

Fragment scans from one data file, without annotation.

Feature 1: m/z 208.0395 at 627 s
84.9598 100
143.9971 47

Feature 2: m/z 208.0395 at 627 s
84.9598 100
202.9624 54

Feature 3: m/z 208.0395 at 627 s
202.9623 100

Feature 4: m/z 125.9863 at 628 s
71.9520 3
84.9598 100
102.9703 13
120.9810 3
125.9864 2

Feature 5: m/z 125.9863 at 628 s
56.9651 2
71.9520 4
84.9598 100
102.9704 15
120.9810 4
125.9865 2

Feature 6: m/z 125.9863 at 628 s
56.9651 2
71.9520 4
84.9598 100
102.9704 19
120.9809 6
125.9864 2

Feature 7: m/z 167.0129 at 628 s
84.9598 100
102.9704 11
125.9864 6
143.9970 4

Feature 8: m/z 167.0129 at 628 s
84.9598 100
102.9703 12
120.9810 2
125.9864 5
143.9970 4

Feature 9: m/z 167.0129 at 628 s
84.9598 100
102.9704 16
120.9809 4
125.9864 5
143.9969 5

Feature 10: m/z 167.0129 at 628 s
84.9598 100
102.9703 18
120.9809 6
125.9864 5
143.9969 6

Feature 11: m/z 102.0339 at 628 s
56.9650 100
70.0127 14
79.0180 52
88.0232 26

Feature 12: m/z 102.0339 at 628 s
56.9651 100
70.0127 12
79.0180 53
88.0232 26

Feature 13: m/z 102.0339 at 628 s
56.9650 100
79.0179 50
88.0233 24

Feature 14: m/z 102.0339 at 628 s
56.9651 100
79.0180 49
88.0233 29
97.0078 29

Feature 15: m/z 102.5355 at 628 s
56.9651 100
67.5100 28
79.0179 38
88.0232 24

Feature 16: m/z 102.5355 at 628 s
56.9650 100
79.0180 42

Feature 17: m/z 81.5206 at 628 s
56.9651 100
58.5048 6
67.5101 24
76.5153 12

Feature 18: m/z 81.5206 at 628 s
56.9651 100
67.5100 23
76.5153 11

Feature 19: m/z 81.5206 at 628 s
56.9651 100
67.5100 24
76.5153 11

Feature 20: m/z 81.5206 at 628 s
56.9651 100
67.5100 24
76.5152 13

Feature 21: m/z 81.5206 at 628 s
56.9651 100
67.5101 27
76.5153 13

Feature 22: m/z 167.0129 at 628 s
84.9598 100
102.9703 11
125.9864 6
143.9969 4

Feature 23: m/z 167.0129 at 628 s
84.9598 100
102.9703 13
120.9809 2
125.9863 5
143.9969 5

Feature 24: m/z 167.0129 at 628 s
84.9598 100
102.9703 15
120.9809 3
125.9864 5
143.9969 5

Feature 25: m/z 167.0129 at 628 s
84.9598 100
102.9704 16
120.9809 4
125.9864 5
143.9970 6

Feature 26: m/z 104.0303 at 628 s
78.9972 24
97.0078 100

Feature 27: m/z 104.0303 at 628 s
62.9293 42
97.0077 100

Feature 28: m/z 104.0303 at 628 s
62.9293 100
97.0077 59

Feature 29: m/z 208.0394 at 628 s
84.9598 100
115.9642 30
125.9864 32
143.9970 49

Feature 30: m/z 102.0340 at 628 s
81.5206 19
90.5260 21
97.9915 6
102.0340 100

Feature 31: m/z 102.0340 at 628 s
56.9651 100
70.0126 9
79.0180 44
88.0233 22

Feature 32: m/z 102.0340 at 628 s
56.9651 100
70.0126 12
79.0180 51
88.0232 24

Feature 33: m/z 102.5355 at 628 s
56.9651 100
79.0179 40
88.0232 19

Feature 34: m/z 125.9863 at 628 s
71.9520 4
84.9598 100
102.9704 13
120.9810 3
125.9864 2

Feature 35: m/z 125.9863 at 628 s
56.9651 2
71.9519 4
84.9598 100
102.9703 15
120.9809 4
125.9864 2

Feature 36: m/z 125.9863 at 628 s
56.9651 2
71.9520 4
84.9598 100
102.9486 2
102.9704 18
120.9809 5
125.9864 2

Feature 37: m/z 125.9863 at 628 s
56.9650 2
71.9519 4
84.9598 100
102.9485 2
102.9703 17
120.9809 5

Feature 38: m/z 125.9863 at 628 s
56.9650 2
71.9519 4
84.9598 100
102.9484 2
102.9703 18
120.9809 6

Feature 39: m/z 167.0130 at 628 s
84.9598 100
102.9704 10
125.9864 6
143.9970 4

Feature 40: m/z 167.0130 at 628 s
84.9598 100
102.9704 13
120.9810 2
125.9864 6
143.9970 5

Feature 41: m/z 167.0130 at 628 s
84.9598 100
102.9704 15
120.9810 4
125.9864 5
143.9970 5

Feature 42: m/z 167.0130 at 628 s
84.9598 100
102.9703 18
120.9809 5
125.9864 4
143.9969 6

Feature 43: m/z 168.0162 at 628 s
84.9599 100
85.9632 23
102.9704 17
117.9597 8
120.9811 5
125.9864 5
143.9970 4
144.9651 5

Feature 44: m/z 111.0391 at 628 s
88.0044 100
97.0097 60
99.5124 12

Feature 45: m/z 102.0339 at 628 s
56.9650 100
70.0127 8
79.0179 47
88.0230 25

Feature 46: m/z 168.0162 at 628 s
84.9598 100
85.9632 22
102.9703 18
103.9737 4
117.9596 4
120.9809 6
125.9864 4
143.9970 5
144.9648 4

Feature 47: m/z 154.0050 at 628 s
58.9607 22
68.9428 16
71.9403 30
71.9520 100
84.9598 66
99.9871 33
102.9703 12
112.9670 36
117.9976 19
130.9778 11

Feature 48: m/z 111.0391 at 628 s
78.9989 4
88.0043 100
97.0096 53
106.0150 3

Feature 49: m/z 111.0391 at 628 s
88.0043 100
97.0096 58
99.5123 12

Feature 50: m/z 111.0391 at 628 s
88.0043 100
97.0096 58
99.5123 16

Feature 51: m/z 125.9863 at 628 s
56.9650 2
71.9520 3
84.9598 100
102.9703 13
120.9809 3
125.9864 2

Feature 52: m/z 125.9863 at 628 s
71.9519 4
84.9598 100
102.9703 15
120.9809 4
125.9863 2

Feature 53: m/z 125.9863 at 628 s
56.9651 2
71.9520 4
84.9598 100
102.9484 2
102.9703 18
120.9809 5
125.9864 2

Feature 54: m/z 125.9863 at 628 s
56.9650 2
71.9519 4
84.9597 100
102.9482 4
102.9564 4
102.9702 17
120.9809 5
125.9863 3

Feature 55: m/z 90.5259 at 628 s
81.5206 87
83.5170 2
90.5259 100

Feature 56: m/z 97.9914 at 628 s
56.9425 5
56.9651 100
72.9372 5

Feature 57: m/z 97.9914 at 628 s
56.9425 19
56.9651 100
72.9372 21
90.9478 7

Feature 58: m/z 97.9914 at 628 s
56.9425 5
56.9650 100
72.9371 6

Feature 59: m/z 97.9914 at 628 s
56.9425 6
56.9651 100
72.9372 7

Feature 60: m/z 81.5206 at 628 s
56.9651 100
58.5049 8
67.5100 25
76.5153 10

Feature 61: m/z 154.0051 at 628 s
58.9607 24
68.9428 21
71.9404 31
71.9520 100
84.9598 71
99.9871 33
102.9703 11
112.9669 34
117.9977 17
130.9776 13
148.9772 11

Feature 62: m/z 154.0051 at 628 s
58.9607 17
68.9428 14
71.9403 18
71.9520 100
84.9598 49
99.9871 26
112.9670 22
117.9977 12
148.9772 16

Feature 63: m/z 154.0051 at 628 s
68.9428 27
71.9404 25
71.9520 100
84.9598 41
112.9668 29
130.9665 25
148.9773 46

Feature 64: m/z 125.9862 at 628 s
56.9650 2
71.9519 4
84.9597 100
102.9702 15
120.9808 3

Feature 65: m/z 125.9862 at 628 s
56.9650 2
71.9519 4
84.9597 100
102.9702 17
120.9808 5
125.9862 2

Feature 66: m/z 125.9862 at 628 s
56.9650 2
71.9519 4
84.9597 100
102.9482 3
102.9563 3
102.9702 19
120.9808 5
125.9862 3

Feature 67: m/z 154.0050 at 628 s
58.9607 22
68.9428 17
71.9403 26
71.9519 100
84.9597 63
99.9870 32
102.9702 11
112.9668 31
117.9976 15
130.9775 10

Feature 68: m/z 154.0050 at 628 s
58.9607 16
68.9428 16
71.9403 20
71.9520 100
84.9598 49
99.9871 26
112.9669 24
148.9772 15

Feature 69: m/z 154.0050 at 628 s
68.9428 26
71.9403 28
71.9520 100
84.9598 36
112.9670 32
148.9772 33

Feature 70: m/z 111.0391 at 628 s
88.0043 100
97.0097 55
99.5123 12

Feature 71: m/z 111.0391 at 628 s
88.0043 100
97.0096 59
99.5124 15

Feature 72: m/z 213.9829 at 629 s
131.9299 47
149.9406 100
172.9567 20

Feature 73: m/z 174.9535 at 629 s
84.9598 7
92.9007 8
116.9720 4
133.9292 46
151.9395 100
169.9506 9
174.9555 11

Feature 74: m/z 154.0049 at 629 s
58.9606 17
68.9428 14
71.9403 23
71.9519 100
84.9597 48
99.9870 23
112.9668 27
117.9975 14

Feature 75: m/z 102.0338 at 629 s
56.9650 100
70.0126 9
79.0179 45
88.0232 25

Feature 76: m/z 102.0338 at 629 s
56.9650 100
70.0125 9
79.0179 45
88.0232 33

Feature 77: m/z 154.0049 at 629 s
58.9607 17
68.9428 14
71.9403 24
71.9519 100
84.9597 50
99.9870 24
112.9668 27
117.9976 14

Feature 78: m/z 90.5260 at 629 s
56.9651 100

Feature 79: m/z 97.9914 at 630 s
56.9426 5
56.9651 100
72.9372 6

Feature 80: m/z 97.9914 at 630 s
56.9426 6
56.9651 100
72.9372 7

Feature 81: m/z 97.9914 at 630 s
56.9425 6
56.9651 100
72.9372 8

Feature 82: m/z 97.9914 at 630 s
56.9425 29
56.9651 100
72.9372 32
90.9478 11

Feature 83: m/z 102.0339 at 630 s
56.9650 100
70.0127 9
79.0179 47
88.0232 20

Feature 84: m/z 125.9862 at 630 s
71.9519 3
84.9598 100
102.9703 14
120.9809 3
125.9863 2

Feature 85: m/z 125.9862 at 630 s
71.9519 3
84.9597 100
102.9703 16
120.9809 4

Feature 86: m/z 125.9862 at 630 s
56.9650 2
71.9519 4
84.9598 100
102.9482 4
102.9563 3
102.9703 19
120.9809 6
125.9863 3

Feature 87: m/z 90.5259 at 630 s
56.9650 100

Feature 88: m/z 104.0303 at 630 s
60.0811 30
97.0077 100

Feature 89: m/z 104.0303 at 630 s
62.9293 39
97.0077 100

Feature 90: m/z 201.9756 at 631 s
184.0029 100
185.0063 4
199.9752 11
201.9756 24

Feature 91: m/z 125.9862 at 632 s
56.9650 2
71.9519 3
84.9597 100
102.9702 15
120.9808 3
125.9862 2
